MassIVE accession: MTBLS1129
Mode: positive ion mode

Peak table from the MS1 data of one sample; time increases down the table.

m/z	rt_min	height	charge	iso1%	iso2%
272.933	0.06	5.0e3	-	-	-
274.965	0.10	3.4e3	-	-	-
257.979	0.10	6.7e3	-	-	-
162.006	0.11	4.8e3	-	-	-
145.003	0.11	3.9e3	-	-	-
274.968	0.12	3.5e3	-	-	-
126.989	0.13	4.8e3	-	-	-
272.936	0.14	5.1e3	-	-	-
255.010	0.14	3.7e3	-	-	-
218.974	0.15	4.7e3	-	-	-
241.979	0.15	3.6e3	-	-	-
274.965	0.16	3.6e3	-	-	-
144.998	0.16	3.9e3	-	-	-
255.006	0.17	3.4e3	-	-	-
130.014	0.18	3.5e3	-	-	-
216.086	0.18	3.3e3	-	-	-
255.942	0.19	8.9e3	-	-	-
279.092	0.19	6.7e3	-	-	-
272.933	0.23	5.5e3	-	-	-
231.907	0.23	5.6e3	-	-	-
126.992	0.24	4.6e3	-	-	-
218.148	0.24	1.5e4	-	-	-
279.096	0.25	6.0e3	-	-	-
220.023	0.25	6.3e3	-	-	-
255.010	0.25	3.8e3	-	-	-
295.119	0.26	1.8e4	-	-	-
297.115	0.26	1.1e4	-	-	-
185.023	0.26	5.7e3	-	-	-
236.999	0.26	4.0e3	-	-	-
303.107	0.26	3.7e3	-	-	-
293.118	0.27	7.8e3	1	15	-
195.958	0.27	4.2e3	-	-	-
273.951	0.30	1.6e4	-	-	-
305.149	0.30	1.5e4	1	13	41
369.680	0.30	7.9e3	2	42	-
319.157	0.30	4.6e3	-	-	-
271.916	0.30	4.1e3	-	-	-
207.105	0.30	3.9e3	-	-	-
257.975	0.30	2.5e4	-	-	-
215.221	0.30	2.5e4	1	12	-
168.023	0.30	7.3e3	-	-	-
145.006	0.30	6.6e3	-	-	-
202.628	0.30	4.4e3	-	-	-
239.032	0.30	3.9e3	-	-	-
186.631	0.30	3.3e3	-	-	-
177.569	0.30	3.3e3	-	-	-
95.058	0.31	2.3e4	-	-	-
239.966	0.31	2.1e4	-	-	-
198.939	0.31	1.9e4	-	-	-
169.044	0.31	1.7e4	-	-	-
199.611	0.31	1.4e4	-	-	-
146.028	0.31	1.3e4	-	-	-
262.007	0.31	1.0e4	-	-	-
126.996	0.31	8.8e3	-	-	-
323.091	0.31	8.1e3	-	-	-
168.565	0.31	6.5e3	-	-	-
178.119	0.31	6.1e3	-	-	-
300.072	0.31	6.1e3	-	-	-
341.102	0.31	6.1e3	-	-	-
126.100	0.31	5.9e3	-	-	-
245.231	0.31	5.7e3	-	-	-
171.099	0.31	5.7e3	-	-	-
73.531	0.31	4.8e3	-	-	-
159.558	0.31	4.7e3	-	-	-
83.013	0.31	3.8e3	-	-	-
204.132	0.31	1.9e4	-	-	-
109.073	0.31	7.0e3	-	-	-
342.101	0.31	6.4e3	-	-	-
372.263	0.31	4.3e3	-	-	-
489.122	0.32	2.5e4	-	-	-
359.164	0.32	1.9e4	-	-	-
373.046	0.32	1.8e4	-	-	-
524.996	0.32	1.7e4	-	-	-
321.033	0.32	1.5e4	-	-	-
540.971	0.32	1.5e4	-	-	-
505.094	0.32	1.4e4	-	-	-
375.139	0.32	1.1e4	-	-	-
472.985	0.32	9.1e3	-	-	-
592.983	0.32	7.6e3	-	-	-
647.092	0.33	2.1e4	-	-	-
614.981	0.33	1.9e4	-	-	-
463.029	0.33	1.6e4	-	-	-
459.101	0.33	1.6e4	-	-	-
698.942	0.33	1.4e4	-	-	-
682.966	0.33	1.4e4	-	-	-
209.048	0.33	1.4e4	-	-	-
411.013	0.33	1.3e4	-	-	-
663.065	0.33	1.3e4	-	-	-
579.104	0.33	1.2e4	-	-	-
440.871	0.33	1.1e4	-	-	-
420.972	0.33	1.1e4	-	-	-
189.159	0.33	1.1e4	-	-	-
361.000	0.33	1.1e4	-	-	-
426.987	0.33	1.0e4	-	-	-
595.079	0.33	8.3e3	-	-	-
564.963	0.33	8.0e3	-	-	-
178.057	0.33	8.0e3	-	-	-
456.844	0.33	6.5e3	-	-	-
452.089	0.33	4.6e3	-	-	-
336.013	0.33	4.3e3	-	-	-
496.976	0.33	4.3e3	-	-	-
356.908	0.33	4.2e3	-	-	-
886.934	0.33	3.9e3	-	-	-
362.926	0.33	2.4e4	-	-	-
750.792	0.33	2.3e4	-	-	-
494.813	0.33	2.2e4	-	-	-
326.887	0.33	2.1e4	-	-	-
650.855	0.33	2.0e4	-	-	-
106.948	0.33	2.0e4	-	-	-
802.804	0.33	1.9e4	-	-	-
718.842	0.33	1.8e4	-	-	-
630.953	0.33	1.7e4	-	-	-
374.974	0.33	1.5e4	-	-	-
510.950	0.33	1.3e4	-	-	-
310.913	0.33	1.3e4	-	-	-
498.904	0.33	1.2e4	-	-	-
355.059	0.33	1.1e4	-	-	-
124.920	0.33	1.0e4	-	-	-
566.890	0.33	1.0e4	-	-	-
834.915	0.33	9.0e3	-	-	-
291.011	0.33	8.7e3	-	-	-
646.930	0.33	8.2e3	-	-	-
471.135	0.33	7.6e3	-	-	-
90.974	0.33	7.0e3	-	-	-
336.845	0.33	6.3e3	-	-	-
580.939	0.33	5.8e3	-	-	-
367.962	0.33	5.6e3	-	-	-
188.174	0.33	4.4e3	-	-	-
371.033	0.34	2.4e4	-	-	-
387.007	0.34	1.7e4	-	-	-
197.099	0.34	1.5e4	-	-	-
231.988	0.34	1.4e4	-	-	-
179.088	0.34	1.1e4	-	-	-
201.933	0.34	1.7e4	-	-	-
213.074	0.34	1.3e4	-	-	-
192.997	0.34	1.1e4	-	-	-
150.012	0.34	9.0e3	-	-	-
321.931	0.34	6.0e3	-	-	-
180.901	0.35	1.2e4	-	-	-
164.928	0.35	1.1e4	-	-	-
196.877	0.35	8.8e3	-	-	-
157.107	0.35	5.6e3	-	-	-
353.053	0.35	1.8e4	-	-	-
185.959	0.35	1.4e4	-	-	-
304.162	0.35	1.2e4	-	-	-
169.056	0.35	1.1e4	-	-	-
137.069	0.35	9.8e3	-	-	-
151.046	0.35	9.4e3	-	-	-
348.960	0.35	9.2e3	-	-	-
369.026	0.35	9.0e3	-	-	-
326.013	0.35	8.5e3	-	-	-
263.012	0.35	7.2e3	-	-	-
290.145	0.35	6.8e3	-	-	-
468.917	0.35	5.6e3	-	-	-
162.954	0.35	5.6e3	-	-	-
346.207	0.35	4.4e3	-	-	-
112.085	0.35	4.3e3	-	-	-
170.090	0.35	3.7e3	-	-	-
155.041	0.35	3.7e3	-	-	-
285.117	0.35	3.6e3	-	-	-
341.988	0.35	3.6e3	-	-	-
232.141	0.35	3.5e3	-	-	-
291.129	0.36	1.8e4	-	-	-
305.000	0.36	9.9e3	-	-	-
152.031	0.36	8.6e3	-	-	-
192.024	0.36	8.5e3	-	-	-
320.975	0.36	8.3e3	-	-	-
301.187	0.36	7.8e3	-	-	-
289.943	0.36	5.7e3	-	-	-
451.996	0.36	5.6e3	-	-	-
344.034	0.36	5.0e3	-	-	-
360.031	0.36	4.2e3	-	-	-
442.006	0.36	4.2e3	-	-	-
425.878	0.36	4.0e3	-	-	-
417.247	0.36	3.9e3	-	-	-
436.946	0.36	3.6e3	-	-	-
331.198	0.36	3.3e3	-	-	-
159.076	0.36	2.3e4	-	-	-
241.029	0.36	2.1e4	-	-	-
84.042	0.36	2.1e4	-	-	-
126.019	0.36	1.5e4	-	-	-
381.079	0.36	1.1e4	-	-	-
332.990	0.36	9.1e3	-	-	-
235.018	0.36	8.0e3	-	-	-
489.114	0.36	5.6e3	-	-	-
276.154	0.36	5.5e3	-	-	-
290.961	0.36	3.8e3	-	-	-
274.989	0.36	3.7e3	-	-	-
114.064	0.37	1.6e4	-	-	-
253.007	0.37	1.1e4	-	-	-
257.003	0.37	1.1e4	-	-	-
324.047	0.37	5.4e3	-	-	-
366.076	0.37	3.7e3	-	-	-
80.972	0.37	3.4e3	-	-	-
112.998	0.37	1.8e4	-	-	-
129.063	0.37	1.2e4	-	-	-
136.047	0.37	6.0e3	-	-	-
310.113	0.37	4.8e3	-	-	-
543.134	0.38	1.5e4	1	22	-
292.103	0.38	1.5e4	1	12	-
354.076	0.38	9.6e3	-	-	-
370.056	0.38	8.6e3	-	-	-
288.246	0.38	6.9e3	-	-	-
369.252	0.38	5.5e3	-	-	-
260.172	0.38	4.7e3	-	-	-
264.118	0.38	4.5e3	-	-	-
154.056	0.38	3.3e3	-	-	-
689.214	0.38	1.7e4	1	25	7
329.193	0.38	1.1e4	1	12	-
317.194	0.38	9.3e3	-	-	-
705.190	0.38	6.3e3	-	-	-
138.052	0.38	3.5e3	-	-	-
177.006	0.38	3.4e3	-	-	-
343.210	0.39	2.2e4	-	-	-
374.217	0.39	1.3e4	-	-	-
314.083	0.39	8.3e3	-	-	-
716.397	0.39	7.1e3	-	-	-
273.004	0.39	6.8e3	-	-	-
488.261	0.39	6.1e3	1	50	-
572.378	0.39	5.9e3	-	-	-
404.220	0.39	5.0e3	-	-	-
263.015	0.39	4.4e3	-	-	-
303.201	0.39	4.2e3	-	-	-
402.238	0.39	3.6e3	-	-	-
415.049	0.39	3.6e3	-	-	-
327.067	0.40	2.3e4	1	11	-
170.073	0.40	2.0e4	-	-	-
346.041	0.40	1.8e4	1	11	-
272.173	0.40	1.5e4	-	-	-
324.058	0.40	1.3e4	1	15	-
360.224	0.40	1.2e4	-	-	-
215.066	0.40	1.1e4	-	-	-
358.703	0.40	1.0e4	2	55	-
188.125	0.40	1.0e4	-	-	-
111.054	0.40	8.3e3	-	-	-
152.055	0.40	8.2e3	-	-	-
375.222	0.40	8.0e3	1	24	-
362.013	0.40	8.0e3	-	-	-
373.219	0.40	7.7e3	-	-	-
430.240	0.40	7.4e3	-	-	-
428.289	0.40	7.3e3	-	-	-
416.249	0.40	6.8e3	-	-	-
541.300	0.40	6.7e3	-	-	-
517.262	0.40	6.6e3	-	-	-
371.056	0.40	6.6e3	-	-	-
228.978	0.40	6.5e3	-	-	-
316.102	0.40	6.3e3	-	-	-
139.085	0.40	6.1e3	-	-	-
276.157	0.40	6.1e3	-	-	-
334.115	0.40	6.1e3	-	-	-
383.167	0.40	5.2e3	-	-	-
331.205	0.40	5.2e3	-	-	-
429.740	0.40	4.8e3	-	-	-
483.295	0.40	4.6e3	-	-	-
392.178	0.40	4.2e3	-	-	-
136.060	0.40	4.1e3	-	-	-
536.232	0.40	3.8e3	-	-	-
173.089	0.40	3.8e3	-	-	-
417.253	0.40	3.5e3	-	-	-
187.109	0.40	3.3e3	-	-	-
405.210	0.40	1.5e4	1	20	-
174.147	0.40	1.2e4	-	-	-
271.154	0.40	8.7e3	-	-	-
279.092	0.40	6.5e3	-	-	-
189.124	0.40	5.0e3	-	-	-
275.933	0.40	3.8e3	-	-	-
390.082	0.40	3.4e3	-	-	-
374.106	0.41	7.0e3	-	-	-
145.047	0.41	6.4e3	-	-	-
207.985	0.42	3.8e3	-	-	-
249.046	0.42	3.5e3	-	-	-
193.931	0.42	6.2e3	-	-	-
204.994	0.42	4.9e3	-	-	-
280.095	0.42	3.6e3	-	-	-
185.115	0.42	3.5e3	-	-	-
316.994	0.43	8.2e3	1	9	-
130.524	0.43	6.2e3	-	-	-
218.148	0.43	6.8e3	-	-	-
147.111	0.43	5.8e3	-	-	-
172.956	0.43	4.8e3	-	-	-
229.152	0.43	4.3e3	-	-	-
233.915	0.43	3.3e3	-	-	-
136.929	0.44	2.2e4	-	-	-
161.978	0.44	7.3e3	-	-	-
131.928	0.44	4.2e3	-	-	-
193.928	0.44	6.6e3	-	-	-
185.112	0.45	3.8e3	-	-	-
179.987	0.46	3.7e3	-	-	-
223.959	0.46	3.4e3	-	-	-
195.967	0.46	1.7e4	-	-	-
218.980	0.46	9.7e3	-	-	-
172.973	0.47	4.4e3	-	-	-
139.529	0.48	5.2e3	-	-	-
151.034	0.48	4.3e3	-	-	-
112.976	0.48	4.0e3	-	-	-
165.045	0.49	3.4e3	-	-	-
128.949	0.50	1.7e4	-	-	-
142.974	0.50	6.7e3	-	-	-
123.038	0.50	4.8e3	-	-	-
159.968	0.51	6.3e3	-	-	-
156.040	0.51	5.4e3	-	-	-
160.985	0.51	4.8e3	-	-	-
152.055	0.52	8.1e3	-	-	-
255.942	0.52	3.6e3	-	-	-
141.000	0.52	1.9e4	-	-	-
77.037	0.52	1.5e4	-	-	-
88.021	0.52	1.4e4	-	-	-
280.094	0.52	9.5e3	-	-	-
345.212	0.52	4.6e3	-	-	-
110.007	0.53	2.3e4	-	-	-
277.103	0.53	1.3e4	-	-	-
202.038	0.53	1.2e4	-	-	-
160.133	0.53	1.1e4	1	10	-
279.092	0.53	6.2e3	-	-	-
258.946	0.53	4.3e3	-	-	-
139.016	0.53	3.5e3	-	-	-
282.047	0.54	7.7e3	-	-	-
130.086	0.54	7.2e3	-	-	-
196.986	0.54	6.8e3	-	-	-
304.161	0.54	4.0e3	-	-	-
272.173	0.54	3.9e3	-	-	-
358.699	0.54	8.5e3	2	43	-
189.124	0.54	8.2e3	-	-	-
186.112	0.54	5.6e3	-	-	-
368.990	0.54	3.8e3	-	-	-
324.058	0.55	1.8e4	-	-	-
346.039	0.55	1.0e4	-	-	-
174.148	0.55	9.5e3	-	-	-
362.005	0.55	5.3e3	-	-	-
167.512	0.55	4.2e3	-	-	-
405.203	0.55	3.9e3	-	-	-
110.975	0.55	2.3e4	-	-	-
226.961	0.55	2.2e4	-	-	-
128.986	0.55	1.9e4	-	-	-
136.024	0.55	1.7e4	-	-	-
315.021	0.55	8.0e3	-	-	-
173.011	0.55	7.8e3	-	-	-
154.034	0.55	6.7e3	-	-	-
375.011	0.55	6.3e3	-	-	-
316.986	0.55	6.1e3	-	-	-
206.032	0.55	5.5e3	-	-	-
387.045	0.55	4.9e3	-	-	-
353.012	0.55	4.2e3	-	-	-
146.996	0.55	4.0e3	-	-	-
267.979	0.55	3.6e3	-	-	-
180.544	0.55	3.3e3	-	-	-
170.012	0.56	2.5e4	-	-	-
297.014	0.56	2.0e4	-	-	-
309.049	0.56	1.6e4	1	10	-
393.003	0.56	6.5e3	-	-	-
424.990	0.56	6.3e3	-	-	-
343.017	0.56	5.5e3	-	-	-
260.043	0.56	5.0e3	-	-	-
183.007	0.56	4.8e3	-	-	-
167.508	0.56	4.5e3	-	-	-
377.024	0.56	4.3e3	-	-	-
304.956	0.56	4.3e3	-	-	-
185.027	0.56	4.0e3	-	-	-
211.035	0.56	3.7e3	-	-	-
172.045	0.56	3.5e3	-	-	-
161.010	0.56	3.4e3	-	-	-
346.997	0.56	1.8e4	-	-	-
145.049	0.56	7.2e3	-	-	-
158.504	0.56	6.5e3	-	-	-
174.002	0.56	4.6e3	-	-	-
365.004	0.56	4.5e3	-	-	-
270.996	0.56	3.4e3	-	-	-
134.117	0.57	1.0e4	-	-	-
148.043	0.57	5.3e3	-	-	-
320.980	0.57	3.4e3	-	-	-
354.939	0.57	3.4e3	-	-	-
302.970	0.57	8.8e3	-	-	-
96.044	0.57	5.3e3	-	-	-
135.028	0.58	5.0e3	-	-	-
87.026	0.58	3.4e3	-	-	-
265.023	0.59	1.9e4	-	-	-
337.054	0.59	3.5e3	-	-	-
324.045	0.59	1.1e4	1	16	-
193.003	0.60	1.8e4	-	-	-
295.063	0.60	1.0e4	-	-	-
258.943	0.60	5.8e3	-	-	-
216.020	0.60	4.1e3	-	-	-
94.039	0.60	3.7e3	-	-	-
237.989	0.60	1.8e4	-	-	-
205.019	0.60	1.7e4	1	25	15
357.036	0.60	1.2e4	1	23	-
374.026	0.60	1.2e4	-	-	-
409.001	0.60	9.3e3	-	-	-
117.519	0.60	8.4e3	-	-	-
311.030	0.60	7.7e3	-	-	-
236.970	0.60	7.0e3	-	-	-
156.021	0.60	6.2e3	-	-	-
120.019	0.60	6.0e3	-	-	-
272.967	0.61	1.4e4	-	-	-
108.513	0.61	6.9e3	-	-	-
239.009	0.61	5.8e3	-	-	-
88.000	0.61	3.8e3	-	-	-
347.022	0.63	5.2e3	-	-	-
404.015	0.64	5.0e3	-	-	-
286.691	0.64	3.8e3	-	-	-
